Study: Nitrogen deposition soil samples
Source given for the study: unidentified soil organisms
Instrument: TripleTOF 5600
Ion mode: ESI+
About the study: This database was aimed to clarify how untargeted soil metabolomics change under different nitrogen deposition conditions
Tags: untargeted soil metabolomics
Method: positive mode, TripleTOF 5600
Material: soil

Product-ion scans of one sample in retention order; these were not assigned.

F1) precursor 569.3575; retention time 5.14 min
     mass     Abund
 569.3542       100
 551.3440        36
 452.2820        16
 438.2697         8
 339.1802        56
 320.2069        20
 311.1923        54
 297.0842        53
 273.1059        25
 250.1254         6
 231.1770        23
 215.1116         6
 159.1152        10
 157.0988         7
  86.0986         5

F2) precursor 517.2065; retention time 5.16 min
     mass     Abund
 517.2081        17
 499.3320        11
 415.1403        66
 383.1253        10
 383.1105        61
 367.2074        19
 309.1389        22
 301.1413        24
 275.1449         8
 239.0992        27
 233.0823         4
 208.0731        31
 207.0653       100
 205.0888        32
 181.0554        17
 181.0402         7
 179.0734        30
 177.0526        18
 173.0793        13
 165.0588        10
 119.0852         8
 119.0482         8
  91.0541         5
  85.0666         5
  43.0206         3

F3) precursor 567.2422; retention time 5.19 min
     mass     Abund
 567.2382       100
  86.0936         3
  72.0824         1

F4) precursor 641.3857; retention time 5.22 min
     mass     Abund
 623.4074        30
 623.3659       100
 510.2951        27
 507.3465        18
 381.1757         8
 330.2002        29
  86.0975        22

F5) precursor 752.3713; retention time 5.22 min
     mass     Abund
 752.3618       100
 729.2811        11
 699.4434        14
 413.1832         8
 345.1585         2
 281.1080         2
 155.0709        10

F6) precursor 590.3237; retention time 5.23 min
     mass     Abund
 562.4096        59
 537.3125        39
 501.2989        28
 477.3174       100
 346.1983         8
 291.2240        21
 223.1578        12
 199.1807         6
 110.0689        35
  86.0975         8

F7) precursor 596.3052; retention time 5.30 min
     mass     Abund
 459.2054        11
 442.1373        16
 441.1894        49
 409.1751        10
 357.1393        24
 353.2260        19
 339.1367        24
 339.1136       100
 327.1341         5
 325.1101         9
 317.1348        78
 307.0949        39
 297.1087         4
 240.1973        16
 233.0763        32
 215.0620         4
 179.0666        10
 177.0565        33
 163.0862         7
 163.0722        13
 162.0596         7
 155.0834        10
 147.0412        19
 137.0593        23
 131.0513        15
 107.0461         8
  85.0668        10
  57.0719         6

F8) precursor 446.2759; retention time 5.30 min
     mass     Abund
 446.2703       100
 411.2420        45
 334.2294        10
 237.1174        13
 145.0961        13
 133.0640        13
 119.0846        24
 111.0422        12
 107.0841         9
  95.0871        14
  80.0482         5
  69.0371         2
  46.0688        14

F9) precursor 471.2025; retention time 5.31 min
     mass     Abund
 471.2020        26
 453.2642        34
 425.1041        11
 418.2765        11
 393.2421        11
 369.1426        27
 369.1274        18
 351.1222       100
 341.1360        10
 337.1066        78
 336.0941        40
 331.1919        10
 320.1038        10
 319.1010        76
 319.0843        31
 306.0880        19
 305.0798        98
 304.0757        12
 294.0929        18
 291.1032        59
 290.0927        11
 289.0916        23
 287.0748        28
 276.0856        11
 273.0968         9
 260.0803        15
 259.0796        29
 249.0905        12
 247.0743        19
 245.0809        23
 234.0703        12
 231.0759        16
 223.0782        17
 203.1023        13
 191.0728        20
 167.0710        31

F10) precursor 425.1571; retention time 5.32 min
     mass     Abund
 323.1300       100
 291.1065        89
 276.0785        49
 211.1146        43
 135.0467        26
 100.1103        30
  81.0711        13

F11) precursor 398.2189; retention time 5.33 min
     mass     Abund
 352.2091        23
 334.2031       100
 332.1835         6
 248.1297        19

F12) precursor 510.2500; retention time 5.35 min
     mass     Abund
 510.2467        12
 493.2173        23
 457.3124        30
 439.2521        22
 343.1632        45
 227.1433         5
 213.0922        15
 207.1031        20
 193.1090        10
 193.0865        15
 163.0733       100
 159.0928        13
 145.0780        17
 145.0636        86
 133.0632         6
 121.0624         8
 113.0611         4
 109.0631         4
 107.0505        90
 105.0756         7
  93.0713        10
  91.0554        17

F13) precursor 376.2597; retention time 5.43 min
     mass     Abund
 376.2564       100
 358.2475         2
 302.1840        21
 293.1863        11
 292.2008         9
 275.1700         7
 274.1913         1
 260.1638         1
 219.1126         2
 218.1261         4
 210.1089         1
 209.1273         8
 208.1451         4
 191.1184         1
 126.0536         2
 125.0713         2
  57.0710         5

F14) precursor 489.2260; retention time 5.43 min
     mass     Abund
 489.2237         8
 443.0992         1
 383.1476         3
 369.1703         5
 293.1031         1
 263.0894         1
 249.1130        16
 247.1003         1
 229.0843         2
 143.0852         1
 131.0881         1
 129.0549         2
 121.0649         3
 119.0486        12
 111.0451         2
 105.0700       100
 103.0546         2
  93.0721         2
  91.0544         1
  85.0277         1
  83.0493         3
  81.0326         1
  80.0502         4
  79.0542         3
  77.0393         2
  69.0344         2

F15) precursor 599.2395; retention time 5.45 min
     mass     Abund
 497.1711         3
 497.1552         2
 497.1390         7
 485.1309         4
 426.1254         6
 425.1280        31
 406.6731         5
 406.1519        77
 393.0951         6
 378.0839         4
 377.0888        17
 365.0903         9
 346.1216        78
 305.0934         3
 305.0690        13
 286.0938       100
 257.0341        18
 245.0362         8
 226.0644        67
 219.0345         2
 213.0629        12
 213.0056         5
 204.0546         8
 185.0090        20
 166.9979         3
 166.0356        40
 153.0338         3
 147.0842         4
 144.0243        14
 124.9921         5
 121.0627         3
 106.0714         5
 105.1172         3
 105.0699        51
  98.9772         4
  79.0575         5

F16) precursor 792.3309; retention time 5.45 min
     mass     Abund
 599.7277         2
 599.2374         4
 497.1509         1
 406.6540         3
 406.2107        14
 406.1522        17
 405.2098        21
 404.2073        10
 389.1869        73
 388.1824       100
 387.1807        21
 377.0930         1
 371.1718         1
 370.1721         1
 369.1727         2
 346.1243         7
 286.0957         5
 282.1069         2
 281.1046         2
 269.1272         3
 268.1248         8
 267.1219         9
 263.0897         2
 226.0666         3
 148.0678         2
 147.0639         4
 129.0543         2
 123.0687         1
 122.0679         5
 121.0647        11
 119.0516         1
 107.0775         2
 106.0738        15
 105.0699        38
  69.0343         1

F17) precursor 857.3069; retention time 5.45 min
     mass     Abund
 857.2978         5
 811.3028        12
 811.2421         2
 471.1318       100
 425.1294        17
 409.1560         1
 245.0420         1
 185.0190         2
 124.9925         1

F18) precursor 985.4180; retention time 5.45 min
     mass     Abund
 599.7399        20
 599.2712         8
 599.2394        72
 563.2006         4
 471.1496         5
 471.1316        16
 425.1313        24
 406.1560       100
 346.1210        41
 286.0912        19
 245.0505         2
 226.0655        14
 105.0725         3

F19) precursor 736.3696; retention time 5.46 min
     mass     Abund
 736.3732         3
 432.2461         5
 425.1361        82
 410.1686        13
 409.1700        11
 409.1460         6
 406.2044         7
 405.1974         3
 389.1799         4
 388.1796        10
 387.1741        21
 350.2629         1
 350.2220       100
 349.2023         6
 333.1998         2
 332.2169         1
 332.1898         4
 147.0695         3
 121.0658         4
 106.0772         3
 105.0701        12
  91.0598         1
  85.0291         1

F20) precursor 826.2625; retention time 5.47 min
     mass     Abund
 826.2709        51
 706.2205         6
 706.1894         6
 544.1448         9
 526.1192         7
 508.1202         3
 442.1137         5
 442.0974         5
 440.1049        11
 440.0928        15
 410.0844         7
 406.0755         3
 406.0556         3
 404.2162         6
 387.1839       100
 387.1503         4
 380.0556         5
 369.1740        17
 354.0508         4
 320.0317         3
 274.0162         4
 267.1252        27
 263.0934         5
 260.0139         5
 247.0114         5
 235.0088         3
 233.9959         3
 211.9777         2
 192.9907         3
 147.0660        20
 129.0548         7
 127.0411         2
 121.0671        46
 105.0711        57
  93.0737         5
  69.0378         2

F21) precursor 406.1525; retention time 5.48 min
     mass     Abund
 406.1566         4
 389.1847         9
 365.0945         4
 346.1229         7
 305.0657         5
 286.0963        19
 273.0241         6
 257.0367         8
 245.0281         3
 226.0696        15
 213.0687         4
 185.0110        15
 166.0394        14
 162.0468         4
 153.0362         7
 147.0676         6
 144.0250         9
 140.9849         4
 129.0562         6
 124.9919        11
 123.0727         4
 122.0679        11
 121.0652        28
 111.0472         5
 110.9759         6
 107.0756         5
 106.0728        33
 105.0704       100
  98.9772        11
  94.9815         3
  94.0737         4
  93.0713        11
  91.0559         4
  85.0300         3
  81.0345         3
  69.0363         7

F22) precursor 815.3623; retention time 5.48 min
     mass     Abund
 815.3509       100
 711.2807         8
 711.2506         3
 557.2404         5
 539.2335        22
 453.1714        26
 429.1368         6
 428.1377         6
 427.1438         6
 412.1793         6
 367.1500         6
 367.1270         4
 281.0938         4
 267.1161         2
 105.0687         2

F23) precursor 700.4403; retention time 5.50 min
     mass     Abund
 629.3774         1
 535.0884         2
 409.1586         4
 387.1813        11
 314.2675        11
 314.1235         1
 312.2583         3
 296.2578       100
 295.2512         2
 294.2394         2
 279.2312        34
 278.2483        23
 267.1288         5
 261.2190        10
 243.2151         6
 233.2236         2
 196.1676         3
 179.1435         1
 177.1637         2
 170.1155         2
 151.1485         2
 151.1110         2
 149.1321         2
 147.0632         2
 135.1136         1
 129.0591         2
 123.1164         2
 121.0640         6
 120.0810         2
 113.0959         3
 109.1013         2
 105.0701        21
  95.0868         2
  93.0730         2
  81.0715         3
  67.0557         2

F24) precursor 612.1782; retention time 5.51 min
     mass     Abund
 612.1812       100
 577.1828        10
 563.1639        34
 549.1558        20
 534.1483        60
 429.1235        12
 357.0759        27
 357.0558        19
 356.0728         8
 355.0691        16
 334.2370        45
 281.0680        15
 281.0420         5
 267.0036        42
 226.1229         4
 223.0853        28
 221.0891        26
 163.1078        15
  73.0507        16

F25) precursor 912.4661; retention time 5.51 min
     mass     Abund
 525.2623        14
 481.2672         5
 410.1599         2
 409.1750         8
 409.1579         2
 404.2083        57
 388.1915        11
 387.1820       100
 281.0941         4
 267.1251         4
 105.0707        16

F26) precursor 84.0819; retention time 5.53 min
     mass     Abund
  57.9371         4
  53.0057         1
  43.0576        19
  42.0369       100
  41.0419        34

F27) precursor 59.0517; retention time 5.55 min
     mass     Abund
  59.0511         8
  53.0039         4
  44.0285         7
  43.0201       100
  42.0138        18
  41.0383         5

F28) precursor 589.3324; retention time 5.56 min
     mass     Abund
 572.3173       100
 543.2662        24
 525.2488        24
 511.2905        71
 511.2662        83
 497.2291        93
 437.2588        22
 419.2500        43
 334.2278        57
 309.0745        37
 261.1223        17
 134.0638        12
  80.0488        28

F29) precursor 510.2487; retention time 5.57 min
     mass     Abund
 475.1974        23
 457.3298        23
 343.1527        26
 325.1404        13
 311.1378         6
 284.1594        18
 251.1049        34
 225.1145         8
 189.0966        37
 185.1003        15
 181.0836        34
 171.1495        14
 171.0890        14
 171.0813        23
 163.0787       100
 159.0838        14
 149.0638         4
 146.0698         4
 145.0643        65
 136.0798        13
 135.0803        17
 133.0664        55
 121.0678        20
 120.0817        16
 107.0482        59
 105.0714        29

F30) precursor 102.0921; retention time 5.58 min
     mass     Abund
 102.0935        50
  74.0965         5
  60.0467        95
  58.0664        56
  43.0565        72
  43.0209       100
  42.0456         8
  42.0371        61
  41.0416        98

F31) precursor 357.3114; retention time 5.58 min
     mass     Abund
 324.9851        19
 312.2524         9
 295.2258        68
 294.2428       100
 277.2205        97
 259.1974        51
 152.1108        20
 147.1218        51
 137.0962         6
 135.1180        12
 133.0646        18
 107.0886        16
 105.0676        16
  97.1025        16
  95.0797         5
  93.0713        15
  67.0539         4
  46.0690        22

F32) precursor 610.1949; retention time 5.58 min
     mass     Abund
 578.1751        58
 550.1922        11
 550.1740        23
 518.1631        37
 507.1725        16
 474.1515       100
 473.1361        35
 457.1327        10
 442.1407         7
 442.1263        47
 442.1080        22
 441.1264        51
 431.1329        13
 414.1234        13
 400.9765         6
 386.1333         3
 355.0718        49
 355.0524         6
 281.0548        27
 266.9968        30
 221.0875        22
 147.0650         6
 137.0578        19
  73.0479        11

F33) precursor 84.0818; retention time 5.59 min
     mass     Abund
  57.9358         5
  43.0560         9
  42.0369       100
  41.0405        22

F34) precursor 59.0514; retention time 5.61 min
     mass     Abund
  59.0511        17
  53.0072         5
  51.9949         2
  44.0279         3
  43.0215       100
  42.0129        11
  41.0416        10

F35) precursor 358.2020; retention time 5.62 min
     mass     Abund
 341.1134        15
 341.0927         5
 277.2342        18
 203.1483         8
  81.0336         2
  80.0511        29
  46.0674       100

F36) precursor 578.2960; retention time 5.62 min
     mass     Abund
 547.1581        87
 543.3010        29
 535.1663       100
 535.1408        29
 307.1097        11
 233.0792        57
 209.0815        36
  57.0710         5

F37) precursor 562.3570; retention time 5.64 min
     mass     Abund
 545.2592       100
 425.2013        16
 412.2446         5
 345.1531         5
 344.1790        10
 323.1308        30
 284.2129         9
 263.1083        17
 173.0832        51
  86.0968        24

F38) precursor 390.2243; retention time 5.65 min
     mass     Abund
 373.1910       100
 227.1267        12
 173.0783        62
 163.0751        28
 155.0823        16
 155.0670        10
 133.0668        34
 117.0723        14
 111.0465        38
 107.0474        16
 105.0703        19
 101.0589         5

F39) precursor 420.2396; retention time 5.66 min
     mass     Abund
 283.1127        15
 265.1091        36
 189.0918         2
 171.1381         3
 163.0777        25
 147.0864         4
 147.0639        34
 145.0594         6
 137.0641         4
 137.0561        11
 133.0658        20
 131.0552         2
 129.0522         4
 119.0487       100
 115.0516         4
 111.0451         9
 109.0640         4
 107.0492         6
 105.0713        16
  99.0461        13
  93.0680         7
  91.0562         9
  83.0466         3
  73.0674        12

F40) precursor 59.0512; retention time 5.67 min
     mass     Abund
  59.0512        11
  54.0127         2
  53.0070         4
  51.9955         2
  44.0324         3
  43.0211       100
  42.8946         2
  42.0143         8
  41.0430         7
